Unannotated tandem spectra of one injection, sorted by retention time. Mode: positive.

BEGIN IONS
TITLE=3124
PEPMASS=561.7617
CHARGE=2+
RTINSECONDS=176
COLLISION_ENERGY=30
767.352 250
766.348 999
738.355 150
651.320 75
624.301 158
596.278 81
499.223 107
432.202 103
383.677 107
357.177 497
329.157 218
298.642 136
260.124 299
171.076 134
END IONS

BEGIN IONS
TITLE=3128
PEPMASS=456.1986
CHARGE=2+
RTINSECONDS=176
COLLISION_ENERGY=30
626.259 156
562.262 70
505.240 91
343.160 116
286.140 999
268.130 124
244.129 158
189.087 642
187.108 261
171.076 353
155.081 458
129.102 115
127.087 489
110.071 80
END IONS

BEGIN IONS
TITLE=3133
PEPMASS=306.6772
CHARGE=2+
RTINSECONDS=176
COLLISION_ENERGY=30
442.241 740
329.194 355
289.118 223
286.140 255
221.624 754
189.087 202
171.077 346
159.091 400
143.118 999
129.102 712
86.096 661
86.060 709
72.081 260
70.065 493
END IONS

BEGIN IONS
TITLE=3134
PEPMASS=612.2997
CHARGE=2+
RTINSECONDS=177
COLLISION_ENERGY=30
457.213 39
456.209 692
454.230 95
425.214 80
381.177 36
343.161 69
287.142 37
286.140 999
268.129 126
189.087 93
171.076 210
155.081 50
129.102 23
127.087 23
END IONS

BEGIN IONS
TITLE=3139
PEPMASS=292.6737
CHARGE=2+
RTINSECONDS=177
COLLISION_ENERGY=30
414.233 379
301.187 256
244.165 352
207.621 273
171.076 146
143.118 999
129.102 337
127.087 148
86.096 833
86.060 167
84.081 198
84.044 149
72.081 371
70.065 684
END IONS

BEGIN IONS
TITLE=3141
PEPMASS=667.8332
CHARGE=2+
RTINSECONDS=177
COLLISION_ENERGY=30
1179.580 488
1092.540 317
1035.527 585
810.418 999
809.415 941
753.394 523
752.393 675
568.308 372
518.263 437
512.289 276
511.287 522
242.114 289
224.103 306
155.081 705
END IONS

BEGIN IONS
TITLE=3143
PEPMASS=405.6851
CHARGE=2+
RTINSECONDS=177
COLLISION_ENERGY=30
454.231 754
438.198 999
357.180 291
268.129 265
187.107 787
187.072 394
171.076 495
159.076 903
155.081 255
141.066 728
127.086 194
102.055 302
86.096 198
86.060 316
END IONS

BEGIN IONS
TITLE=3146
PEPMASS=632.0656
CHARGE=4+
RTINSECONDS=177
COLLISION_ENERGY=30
1253.657 282
908.410 270
761.895 278
761.395 754
760.894 999
730.386 321
704.873 306
704.369 266
676.361 617
675.860 860
627.834 341
627.333 495
539.949 280
268.129 252
END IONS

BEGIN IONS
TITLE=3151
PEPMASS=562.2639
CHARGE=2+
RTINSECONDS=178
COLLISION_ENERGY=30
767.351 420
766.349 999
694.363 192
624.301 161
596.279 133
499.221 110
432.204 136
383.678 128
357.177 511
347.168 90
329.157 243
298.643 196
260.124 385
171.077 147
END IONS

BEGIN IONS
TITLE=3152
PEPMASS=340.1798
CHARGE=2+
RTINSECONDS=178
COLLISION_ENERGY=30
436.230 999
408.235 703
323.146 866
305.136 380
266.125 791
249.098 201
244.129 850
227.102 499
155.093 230
147.076 766
130.050 281
110.071 988
86.096 485
84.044 203
END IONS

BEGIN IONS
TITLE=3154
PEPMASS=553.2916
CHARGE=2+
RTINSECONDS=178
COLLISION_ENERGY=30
932.458 154
878.448 153
822.429 379
821.426 999
765.407 232
764.406 663
668.355 165
667.353 647
466.240 181
383.207 160
382.706 579
157.097 229
129.102 670
127.087 143
END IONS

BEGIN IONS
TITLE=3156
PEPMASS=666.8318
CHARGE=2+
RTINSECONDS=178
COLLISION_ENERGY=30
1179.573 291
1178.567 223
1091.557 220
1035.522 272
1034.517 220
810.416 395
809.414 999
753.398 290
752.392 703
568.310 268
511.288 360
242.112 224
224.102 258
155.081 515
END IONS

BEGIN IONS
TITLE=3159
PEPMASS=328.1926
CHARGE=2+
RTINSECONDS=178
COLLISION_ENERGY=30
584.340 173
415.237 141
414.235 699
301.187 171
244.165 342
226.155 90
171.076 82
129.102 97
129.066 88
101.071 70
86.096 999
86.060 65
72.081 67
70.065 148
END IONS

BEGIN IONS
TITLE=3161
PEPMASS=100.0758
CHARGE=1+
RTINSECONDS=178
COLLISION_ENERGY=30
100.076 999
100.040 8
END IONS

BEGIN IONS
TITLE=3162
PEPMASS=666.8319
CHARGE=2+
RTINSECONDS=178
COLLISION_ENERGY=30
1179.565 477
1092.533 415
1036.514 330
1035.513 584
938.461 304
810.421 812
809.416 999
753.396 477
752.394 906
568.309 432
518.263 380
511.287 570
281.124 327
155.081 768
END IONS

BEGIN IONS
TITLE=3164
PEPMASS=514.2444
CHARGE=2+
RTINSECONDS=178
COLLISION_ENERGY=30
842.383 154
841.380 446
813.387 87
784.358 180
769.392 110
756.365 288
712.349 140
616.268 206
244.129 307
226.119 74
187.108 999
155.082 395
129.102 83
127.087 283
END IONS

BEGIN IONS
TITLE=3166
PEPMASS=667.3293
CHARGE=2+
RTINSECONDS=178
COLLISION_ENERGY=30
1179.571 312
1035.512 367
938.457 225
920.456 255
810.414 364
809.414 999
753.401 231
752.395 721
568.310 341
518.265 224
511.287 510
414.235 244
224.104 229
155.082 592
END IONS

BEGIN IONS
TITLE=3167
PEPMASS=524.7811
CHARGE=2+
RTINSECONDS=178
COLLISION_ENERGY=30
822.428 332
821.427 999
764.406 219
668.356 141
667.353 519
554.305 141
382.706 323
341.219 143
228.134 175
211.108 143
155.082 122
127.087 170
117.102 303
110.071 138
END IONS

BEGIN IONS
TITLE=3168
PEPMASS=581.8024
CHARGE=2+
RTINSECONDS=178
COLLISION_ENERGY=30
879.448 353
878.447 999
822.428 235
821.426 753
725.373 239
724.373 790
611.326 203
554.302 161
494.752 271
411.716 206
411.217 669
362.691 177
157.097 251
129.102 759
END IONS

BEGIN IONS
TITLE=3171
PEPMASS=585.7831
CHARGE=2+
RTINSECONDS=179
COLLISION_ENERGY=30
984.452 169
920.457 298
570.300 450
513.278 167
493.233 416
492.732 999
460.733 234
436.209 156
408.197 219
407.697 602
375.699 229
187.108 116
171.076 213
159.113 503
END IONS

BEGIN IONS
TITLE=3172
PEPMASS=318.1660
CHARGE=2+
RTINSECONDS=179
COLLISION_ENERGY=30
430.230 219
260.160 296
242.150 217
201.123 141
187.071 196
177.102 990
171.076 297
159.076 363
141.066 194
128.071 184
120.081 999
86.096 530
86.060 228
70.065 354
END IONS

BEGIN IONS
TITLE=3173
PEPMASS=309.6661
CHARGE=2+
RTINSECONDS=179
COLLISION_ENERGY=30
414.235 445
301.187 265
244.166 369
226.155 99
207.621 189
177.102 954
171.076 123
147.113 94
129.102 177
120.081 999
86.096 218
86.060 167
84.081 161
70.065 202
END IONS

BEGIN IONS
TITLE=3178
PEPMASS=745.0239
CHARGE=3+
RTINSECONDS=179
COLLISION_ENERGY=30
1181.560 409
973.475 334
955.458 514
954.454 999
944.963 427
944.466 481
841.408 396
837.421 375
785.385 331
784.385 867
687.331 462
526.257 688
187.072 811
159.077 678
END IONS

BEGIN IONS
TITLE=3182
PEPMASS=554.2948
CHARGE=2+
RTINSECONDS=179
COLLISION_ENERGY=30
950.483 189
823.430 290
822.429 999
821.426 466
765.408 723
764.405 439
668.355 700
667.352 677
466.742 194
383.208 622
382.706 429
157.097 312
129.102 887
127.087 193
END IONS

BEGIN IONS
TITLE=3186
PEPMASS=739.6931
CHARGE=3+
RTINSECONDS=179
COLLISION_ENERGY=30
1181.555 340
965.479 371
964.975 337
939.458 464
938.458 999
936.966 423
936.463 460
825.410 282
768.389 652
671.336 350
518.760 320
518.259 670
187.071 556
159.076 504
END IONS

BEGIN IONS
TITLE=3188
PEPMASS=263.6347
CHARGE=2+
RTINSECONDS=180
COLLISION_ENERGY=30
341.219 173
340.198 154
244.165 302
232.118 160
227.114 606
196.600 326
157.134 378
130.050 498
110.071 800
96.044 229
90.055 151
86.096 664
84.044 999
70.065 262
END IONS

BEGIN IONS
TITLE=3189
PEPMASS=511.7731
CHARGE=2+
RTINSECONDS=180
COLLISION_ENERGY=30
781.432 382
724.410 249
653.374 412
555.307 234
554.305 999
497.283 327
447.743 205
398.204 351
313.188 270
244.129 687
242.113 630
171.076 486
155.081 297
127.086 251
END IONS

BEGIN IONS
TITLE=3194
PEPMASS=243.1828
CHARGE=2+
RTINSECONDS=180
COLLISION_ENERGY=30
345.238 301
302.196 135
243.183 227
215.152 82
202.107 214
193.640 187
193.138 999
173.123 114
164.610 71
123.117 197
102.091 388
85.065 138
62.060 87
57.070 115
END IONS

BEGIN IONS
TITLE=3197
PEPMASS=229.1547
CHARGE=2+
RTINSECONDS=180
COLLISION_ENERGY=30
229.155 143
129.102 20
116.071 999
86.096 711
70.065 101
END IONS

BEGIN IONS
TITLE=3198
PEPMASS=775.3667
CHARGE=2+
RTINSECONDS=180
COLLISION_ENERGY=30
1363.635 178
1306.604 162
1138.519 165
871.392 148
814.369 130
736.364 245
679.341 448
582.287 279
493.242 152
412.220 299
244.129 431
187.108 999
186.124 131
155.081 392
END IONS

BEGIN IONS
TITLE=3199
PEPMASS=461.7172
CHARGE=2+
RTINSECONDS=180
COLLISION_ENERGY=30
680.303 218
679.305 639
661.293 256
536.255 221
535.251 999
511.251 662
414.197 483
268.130 477
261.144 254
244.129 628
201.087 261
171.077 260
155.081 400
127.087 404
END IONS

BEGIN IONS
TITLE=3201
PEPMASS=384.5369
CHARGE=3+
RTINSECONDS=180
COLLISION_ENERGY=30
628.296 250
500.237 213
419.720 129
405.722 216
363.177 458
315.152 345
314.651 999
300.653 132
296.161 221
266.125 303
259.135 214
236.624 274
217.118 237
183.149 207
END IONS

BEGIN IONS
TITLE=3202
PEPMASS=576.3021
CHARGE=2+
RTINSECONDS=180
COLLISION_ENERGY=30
838.431 125
628.296 186
573.314 153
545.318 72
500.237 97
419.720 97
405.723 106
363.178 340
314.651 328
314.171 999
266.125 209
235.119 199
217.118 554
155.093 81
END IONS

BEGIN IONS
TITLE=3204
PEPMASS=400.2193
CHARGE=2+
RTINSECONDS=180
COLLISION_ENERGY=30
671.372 252
600.334 234
431.233 188
430.229 999
412.219 170
260.161 308
242.150 217
155.081 269
129.102 213
129.066 705
127.087 131
101.071 880
86.096 355
84.081 168
END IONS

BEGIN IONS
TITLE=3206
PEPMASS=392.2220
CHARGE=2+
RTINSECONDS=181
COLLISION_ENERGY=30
656.382 98
655.378 366
585.343 82
584.340 349
415.238 170
414.235 999
301.187 106
244.166 268
226.155 76
155.082 123
129.066 604
115.087 73
101.071 851
86.096 228
END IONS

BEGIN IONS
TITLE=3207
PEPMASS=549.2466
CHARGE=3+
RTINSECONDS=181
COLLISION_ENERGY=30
759.383 509
737.343 410
733.852 566
705.844 423
705.343 788
695.386 676
679.829 595
648.331 723
647.829 946
636.311 431
604.312 710
380.195 772
173.056 999
171.077 401
END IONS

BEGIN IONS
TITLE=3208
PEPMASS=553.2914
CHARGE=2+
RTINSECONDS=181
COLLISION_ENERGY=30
823.431 685
822.430 609
766.410 545
765.408 660
669.355 444
668.356 733
667.354 472
555.310 247
383.709 438
383.208 557
382.707 317
157.097 313
129.102 999
127.087 278
END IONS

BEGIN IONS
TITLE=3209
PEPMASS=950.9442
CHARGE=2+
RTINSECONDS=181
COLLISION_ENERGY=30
1646.753 356
1645.765 389
1476.689 128
1475.683 148
1307.598 154
1122.518 198
1008.494 145
1007.490 304
872.906 368
872.408 975
871.909 999
823.882 169
823.382 187
357.177 135
END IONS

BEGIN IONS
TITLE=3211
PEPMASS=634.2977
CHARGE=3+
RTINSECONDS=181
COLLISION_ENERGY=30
950.478 129
821.426 225
764.404 170
694.828 153
694.325 426
693.824 548
430.230 999
412.219 155
357.178 245
268.129 146
260.161 257
260.124 390
237.123 169
171.077 196
END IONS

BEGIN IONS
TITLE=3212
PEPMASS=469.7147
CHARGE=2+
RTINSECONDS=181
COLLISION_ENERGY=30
606.288 281
582.288 556
485.235 422
438.198 834
315.167 243
268.129 398
187.071 378
171.076 562
159.076 747
155.081 373
147.076 999
141.066 456
127.087 300
102.055 246
END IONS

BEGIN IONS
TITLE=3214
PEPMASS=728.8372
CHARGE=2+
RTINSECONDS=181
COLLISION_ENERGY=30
1269.590 83
1268.586 171
1241.595 178
1240.594 338
1155.502 110
1124.530 132
1096.535 123
1013.501 78
1011.451 82
548.773 63
506.229 91
300.119 80
189.087 999
171.076 72
END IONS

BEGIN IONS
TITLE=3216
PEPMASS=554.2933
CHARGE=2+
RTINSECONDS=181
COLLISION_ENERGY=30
950.477 235
823.434 231
822.429 779
821.428 543
765.407 579
764.405 576
668.356 637
667.351 933
466.742 213
383.208 668
382.706 571
157.097 391
129.102 999
127.087 235
END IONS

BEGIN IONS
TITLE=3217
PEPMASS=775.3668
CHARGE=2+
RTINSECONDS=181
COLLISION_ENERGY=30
1364.611 127
1307.594 126
1139.511 107
736.362 200
680.345 150
679.341 455
582.293 262
493.240 118
412.220 234
396.188 102
244.129 565
188.111 105
187.108 999
155.082 393
END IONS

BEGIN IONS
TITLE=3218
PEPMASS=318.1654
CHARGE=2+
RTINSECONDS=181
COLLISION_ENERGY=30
430.230 258
260.160 286
242.150 218
178.106 118
177.102 999
171.077 386
155.081 85
145.097 117
143.081 112
128.071 179
121.084 89
120.081 974
86.060 499
70.065 255
END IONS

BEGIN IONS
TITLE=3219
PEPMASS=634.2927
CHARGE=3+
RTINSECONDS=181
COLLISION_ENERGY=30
1289.584 115
949.481 96
821.425 147
694.325 372
693.824 574
430.230 999
412.219 131
357.177 243
268.129 143
260.161 216
260.124 362
242.150 135
237.123 95
171.076 180
END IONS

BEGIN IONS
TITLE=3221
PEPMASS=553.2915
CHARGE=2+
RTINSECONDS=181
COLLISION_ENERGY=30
950.475 223
823.432 166
822.430 624
821.427 519
765.408 486
764.405 561
668.355 538
667.353 900
383.208 459
382.706 543
334.181 188
157.097 327
129.102 999
127.087 267
END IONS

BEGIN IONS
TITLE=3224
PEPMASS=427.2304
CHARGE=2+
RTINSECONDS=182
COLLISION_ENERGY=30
726.397 78
725.394 252
613.350 75
612.347 307
555.324 125
443.244 161
442.241 999
425.214 144
363.201 216
284.161 140
171.076 757
143.082 133
129.066 102
101.071 264
END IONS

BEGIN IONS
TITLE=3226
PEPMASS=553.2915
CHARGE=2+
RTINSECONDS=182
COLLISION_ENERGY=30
822.431 346
821.426 832
765.409 304
764.405 742
668.354 288
667.352 999
497.282 163
383.208 279
382.706 778
334.181 214
157.097 329
155.082 197
129.102 799
127.087 208
END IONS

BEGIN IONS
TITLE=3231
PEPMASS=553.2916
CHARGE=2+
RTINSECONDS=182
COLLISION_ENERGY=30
822.428 310
821.426 760
765.408 235
764.405 692
668.356 285
667.352 999
497.284 174
383.208 266
382.706 772
334.180 242
157.097 315
155.082 154
129.102 806
127.087 252
END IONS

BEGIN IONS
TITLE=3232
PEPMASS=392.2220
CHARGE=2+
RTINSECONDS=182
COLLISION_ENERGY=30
656.380 386
585.344 295
584.339 116
416.241 117
415.238 692
414.235 610
245.169 106
244.165 215
189.087 318
155.082 110
129.066 631
102.074 120
101.071 999
86.096 263
END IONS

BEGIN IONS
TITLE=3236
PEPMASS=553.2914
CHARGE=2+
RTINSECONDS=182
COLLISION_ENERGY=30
950.471 176
822.426 258
821.426 700
765.408 245
764.405 658
668.355 322
667.353 999
497.284 198
383.208 253
382.706 795
334.180 210
157.097 294
129.102 853
127.087 280
END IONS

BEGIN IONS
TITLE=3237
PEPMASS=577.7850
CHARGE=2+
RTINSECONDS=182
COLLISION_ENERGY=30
904.463 214
871.409 168
807.410 179
570.299 341
513.279 111
485.236 406
484.735 999
452.736 175
436.207 167
408.198 129
407.698 422
375.698 191
159.113 337
155.081 156
END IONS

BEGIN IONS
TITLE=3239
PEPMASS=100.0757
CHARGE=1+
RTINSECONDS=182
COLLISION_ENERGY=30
100.076 999
100.040 8
END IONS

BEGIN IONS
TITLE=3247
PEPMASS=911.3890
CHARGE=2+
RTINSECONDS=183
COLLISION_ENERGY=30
1258.557 294
1257.553 724
1194.554 398
1193.556 999
959.443 256
958.440 820
895.446 228
894.443 802
436.183 511
408.188 355
397.172 546
379.161 351
333.156 348
300.119 764
END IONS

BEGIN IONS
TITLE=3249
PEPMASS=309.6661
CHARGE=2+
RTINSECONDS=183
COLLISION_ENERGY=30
415.237 319
414.234 189
302.190 137
301.187 159
245.169 191
244.165 294
208.122 131
178.106 365
177.102 761
129.102 125
121.084 302
120.081 999
86.060 120
70.065 172
END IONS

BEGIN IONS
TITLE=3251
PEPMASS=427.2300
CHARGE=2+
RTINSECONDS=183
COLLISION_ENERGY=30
726.397 111
613.349 123
612.346 53
443.243 284
442.241 271
363.702 93
284.161 58
244.129 999
172.080 67
171.076 305
157.133 47
147.076 145
143.082 60
101.071 118
END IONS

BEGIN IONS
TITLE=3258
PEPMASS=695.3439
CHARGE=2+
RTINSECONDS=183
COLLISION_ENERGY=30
1204.578 257
1203.577 314
1175.576 209
937.455 386
936.454 999
908.455 408
721.353 298
669.331 374
513.242 311
454.230 901
357.178 375
214.130 277
197.103 365
187.108 915
END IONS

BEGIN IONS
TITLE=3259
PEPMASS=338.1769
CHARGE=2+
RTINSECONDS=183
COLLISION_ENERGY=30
471.256 137
414.234 211
358.210 109
301.187 211
236.131 172
226.155 165
177.102 513
171.076 122
129.102 232
120.081 999
86.096 213
86.060 180
84.081 108
72.081 140
END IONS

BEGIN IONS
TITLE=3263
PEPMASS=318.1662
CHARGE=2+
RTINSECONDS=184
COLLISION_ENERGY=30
243.134 132
201.123 165
187.071 553
173.128 423
171.076 130
159.076 999
143.118 120
141.066 461
136.076 143
132.102 347
102.055 124
86.096 326
86.060 266
70.065 180
END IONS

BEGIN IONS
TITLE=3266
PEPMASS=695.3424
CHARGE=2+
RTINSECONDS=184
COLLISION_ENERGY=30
1203.577 370
1175.577 232
1033.505 215
937.457 337
936.454 999
908.460 352
721.352 302
669.329 361
513.242 336
454.230 926
357.178 342
214.130 229
197.103 313
187.108 873
END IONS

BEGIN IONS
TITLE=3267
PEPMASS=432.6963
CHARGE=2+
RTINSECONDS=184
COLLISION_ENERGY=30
717.333 252
689.336 219
547.263 523
520.270 260
519.268 999
345.172 273
318.130 513
317.163 286
316.661 796
171.077 435
148.061 469
143.082 200
130.050 272
102.055 295
END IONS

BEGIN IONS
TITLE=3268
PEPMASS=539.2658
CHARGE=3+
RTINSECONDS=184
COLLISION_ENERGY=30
771.399 409
714.381 301
704.348 426
694.849 474
643.341 826
618.302 292
528.318 547
442.728 299
383.193 999
372.227 449
301.188 506
295.657 430
244.166 446
171.077 359
END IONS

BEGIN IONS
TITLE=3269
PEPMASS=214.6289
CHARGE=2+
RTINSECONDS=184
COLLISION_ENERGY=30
227.102 64
185.128 50
169.134 40
157.134 123
130.050 420
129.102 38
127.597 114
115.087 111
102.055 23
86.096 146
84.044 365
72.081 30
71.068 26
70.065 999
END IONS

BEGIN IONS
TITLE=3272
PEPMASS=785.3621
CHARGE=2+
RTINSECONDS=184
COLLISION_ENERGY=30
1311.599 127
1310.599 273
1283.605 205
1282.603 426
1197.518 89
1166.544 155
1138.549 118
1126.546 61
1055.522 60
1027.447 111
300.118 62
261.127 62
260.124 999
171.077 285
END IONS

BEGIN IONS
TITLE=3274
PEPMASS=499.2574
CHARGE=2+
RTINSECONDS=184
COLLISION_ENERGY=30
827.401 304
714.352 569
657.331 509
560.279 513
499.262 383
489.242 492
414.205 459
329.672 233
329.170 999
171.077 598
155.081 338
143.118 654
143.081 315
127.087 258
END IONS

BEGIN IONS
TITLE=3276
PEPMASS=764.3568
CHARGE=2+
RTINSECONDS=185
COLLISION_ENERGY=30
1269.590 133
1268.587 254
1241.593 231
1240.593 505
1155.501 100
1125.536 66
1124.535 179
1096.538 136
1084.539 79
1011.453 72
300.119 73
261.127 73
260.124 999
171.076 281
END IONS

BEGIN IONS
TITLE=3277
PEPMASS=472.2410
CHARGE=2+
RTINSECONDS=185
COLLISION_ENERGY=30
588.275 170
454.230 999
355.161 246
338.135 236
244.129 186
229.118 714
209.092 397
208.108 589
187.108 239
183.113 274
181.097 313
173.092 205
155.082 118
102.055 431
END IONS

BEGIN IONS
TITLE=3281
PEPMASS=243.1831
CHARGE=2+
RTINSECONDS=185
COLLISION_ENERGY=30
425.310 30
424.306 128
303.200 89
302.196 650
243.183 381
184.170 24
128.107 40
124.120 25
123.117 346
103.095 41
102.091 999
81.070 53
62.060 209
END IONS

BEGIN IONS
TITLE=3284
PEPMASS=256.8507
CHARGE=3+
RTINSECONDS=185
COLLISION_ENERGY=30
345.238 243
302.196 503
245.150 281
234.178 225
202.108 625
193.139 400
190.125 240
184.133 280
162.076 176
143.094 999
123.117 646
86.097 390
85.065 259
81.070 192
END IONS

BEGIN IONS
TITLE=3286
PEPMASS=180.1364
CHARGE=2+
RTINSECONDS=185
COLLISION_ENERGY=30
247.184 26
246.181 245
229.155 142
147.113 132
129.102 291
118.086 28
101.107 39
87.100 47
86.096 999
84.081 562
72.081 161
69.070 116
END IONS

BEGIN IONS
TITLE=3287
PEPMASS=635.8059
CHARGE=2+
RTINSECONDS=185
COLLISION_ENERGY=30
1012.487 143
1011.485 333
984.492 312
983.491 787
899.404 66
898.401 206
797.427 47
770.338 42
471.230 53
261.127 76
260.124 999
171.076 305
147.076 56
143.082 95
END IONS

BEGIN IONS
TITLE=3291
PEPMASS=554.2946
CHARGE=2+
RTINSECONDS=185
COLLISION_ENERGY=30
822.432 106
554.296 686
497.276 106
479.261 207
451.266 105
311.172 182
301.151 999
254.150 120
244.129 881
226.119 377
169.097 167
155.082 835
129.102 170
127.087 450
END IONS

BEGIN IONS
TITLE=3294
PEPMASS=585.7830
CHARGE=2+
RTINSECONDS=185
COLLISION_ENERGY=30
984.457 274
888.405 195
887.403 573
830.382 217
570.300 294
493.234 389
492.732 999
415.695 596
415.163 241
287.142 202
286.140 232
244.129 267
159.113 321
155.082 356
END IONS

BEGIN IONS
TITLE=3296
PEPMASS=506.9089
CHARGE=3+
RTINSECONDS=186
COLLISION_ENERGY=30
674.292 999
610.294 412
513.268 282
485.273 577
400.181 386
382.170 405
337.650 757
305.651 281
272.124 454
260.124 350
254.114 324
213.098 382
171.077 571
156.077 476
END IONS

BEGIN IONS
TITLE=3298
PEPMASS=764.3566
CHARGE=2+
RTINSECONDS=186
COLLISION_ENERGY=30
1271.603 97
1270.594 248
1269.589 137
1243.596 118
1242.598 494
1241.595 281
1157.510 89
1126.539 113
1125.536 98
1098.547 116
1097.541 92
261.127 345
260.124 999
171.077 337
END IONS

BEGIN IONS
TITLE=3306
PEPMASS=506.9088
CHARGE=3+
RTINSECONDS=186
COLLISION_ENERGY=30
674.292 999
610.294 520
485.272 660
462.201 295
400.179 393
382.170 532
338.151 290
337.650 840
305.651 430
272.124 493
254.114 383
213.098 514
171.076 578
156.077 559
END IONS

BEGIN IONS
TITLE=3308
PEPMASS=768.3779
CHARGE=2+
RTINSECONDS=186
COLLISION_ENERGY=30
1251.617 298
1250.615 606
1222.619 260
984.492 331
983.492 945
955.494 237
926.468 301
898.473 267
758.382 254
588.274 296
553.263 748
286.140 999
268.130 232
189.087 405
END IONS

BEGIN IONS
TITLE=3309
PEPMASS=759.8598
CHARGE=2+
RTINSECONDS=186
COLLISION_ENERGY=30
844.400 312
675.293 273
674.293 999
610.295 375
594.280 384
593.780 773
561.781 280
513.268 290
495.257 257
485.272 383
272.124 373
213.098 262
171.076 317
156.077 342
END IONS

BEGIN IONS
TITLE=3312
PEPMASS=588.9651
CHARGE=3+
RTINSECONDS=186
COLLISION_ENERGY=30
821.431 197
797.390 242
781.898 406
781.398 999
780.898 858
764.405 142
724.374 220
668.356 275
667.353 714
554.304 150
382.707 182
318.130 151
292.661 133
177.102 849
END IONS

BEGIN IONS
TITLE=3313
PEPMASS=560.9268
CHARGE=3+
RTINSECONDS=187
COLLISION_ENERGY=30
674.292 999
593.779 469
485.274 612
400.182 416
350.182 539
343.160 533
337.650 557
319.133 527
318.130 537
272.125 416
244.129 511
215.139 594
171.076 822
156.076 686
END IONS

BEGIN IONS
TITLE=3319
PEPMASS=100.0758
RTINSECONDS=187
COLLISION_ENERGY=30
100.076 999
100.039 9
END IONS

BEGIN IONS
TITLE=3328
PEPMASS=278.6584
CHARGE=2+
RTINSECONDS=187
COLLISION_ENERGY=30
313.186 79
301.151 165
244.130 379
215.139 325
157.097 215
155.082 177
147.077 163
130.050 153
129.102 999
127.086 149
86.096 246
84.044 171
72.081 690
70.065 799
END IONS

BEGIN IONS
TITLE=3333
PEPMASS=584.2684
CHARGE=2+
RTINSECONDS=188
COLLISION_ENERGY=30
415.168 45
414.159 999
384.225 21
339.166 36
301.112 62
244.129 87
242.114 110
171.076 227
155.081 35
143.118 36
143.082 52
129.066 22
127.087 25
END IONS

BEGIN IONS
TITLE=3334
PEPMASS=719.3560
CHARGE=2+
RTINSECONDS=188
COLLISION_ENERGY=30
1267.599 437
1235.606 364
1151.585 333
1150.590 665
1068.499 348
1011.472 439
1008.476 372
812.374 509
448.205 508
260.124 748
242.114 364
203.103 999
183.150 532
155.082 926
END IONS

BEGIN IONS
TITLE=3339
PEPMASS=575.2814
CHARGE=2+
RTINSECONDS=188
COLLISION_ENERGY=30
679.306 492
651.339 204
510.237 190
509.235 999
481.237 252
471.220 892
396.187 449
339.166 294
301.151 579
285.157 395
284.124 334
226.119 405
171.077 481
143.118 417
END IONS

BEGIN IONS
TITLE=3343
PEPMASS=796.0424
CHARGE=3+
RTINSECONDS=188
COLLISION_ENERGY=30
1477.669 441
1236.561 419
898.402 429
668.346 369
667.343 921
424.219 399
367.198 472
339.208 533
301.151 688
268.130 376
244.129 999
242.113 386
226.119 485
171.077 573
END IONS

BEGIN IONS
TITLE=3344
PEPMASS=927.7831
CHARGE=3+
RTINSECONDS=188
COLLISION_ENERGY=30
1151.040 301
1150.546 633
1150.043 464
1087.005 515
1086.515 999
1086.023 883
796.396 186
795.893 472
795.393 669
709.870 230
709.369 261
370.172 261
327.203 206
242.114 396
END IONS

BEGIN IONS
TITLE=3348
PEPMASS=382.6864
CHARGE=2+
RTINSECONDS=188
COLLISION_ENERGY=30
488.287 183
391.234 111
259.075 179
244.166 999
226.155 149
217.134 240
196.060 291
195.076 295
178.050 118
167.081 463
147.113 170
129.102 188
102.055 121
84.081 185
END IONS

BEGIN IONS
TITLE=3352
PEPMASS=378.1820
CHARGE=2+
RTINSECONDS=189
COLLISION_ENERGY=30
438.196 167
415.182 383
318.130 254
268.129 179
205.082 129
171.113 150
171.076 380
148.060 220
143.118 999
130.050 185
102.055 171
86.096 535
86.060 310
84.044 113
END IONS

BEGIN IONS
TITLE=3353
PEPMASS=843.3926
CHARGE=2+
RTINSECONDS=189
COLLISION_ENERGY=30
1175.534 198
908.411 154
835.394 279
778.372 451
752.319 141
681.318 200
624.262 149
568.272 144
512.255 151
511.251 999
414.198 508
268.129 287
244.129 500
169.097 145
END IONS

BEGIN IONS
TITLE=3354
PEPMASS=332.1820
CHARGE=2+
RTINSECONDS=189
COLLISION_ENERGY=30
233.113 535
215.103 540
201.087 70
199.181 66
187.108 699
173.092 154
169.097 180
143.118 60
132.102 89
129.102 105
118.086 149
86.096 344
72.081 999
70.065 225
END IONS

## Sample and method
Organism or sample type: Lacticaseibacillus casei
Acquired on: Thermo Orbitrap Exploris 120
Time: 2 hours
Dose: 1.5 mM
Genotype: evolved strain
Medium: MRS
Material: bacterial cells
Method: positive ion mode, reversed phase
Treatment: hydrogen peroxide oxidative stress
Project: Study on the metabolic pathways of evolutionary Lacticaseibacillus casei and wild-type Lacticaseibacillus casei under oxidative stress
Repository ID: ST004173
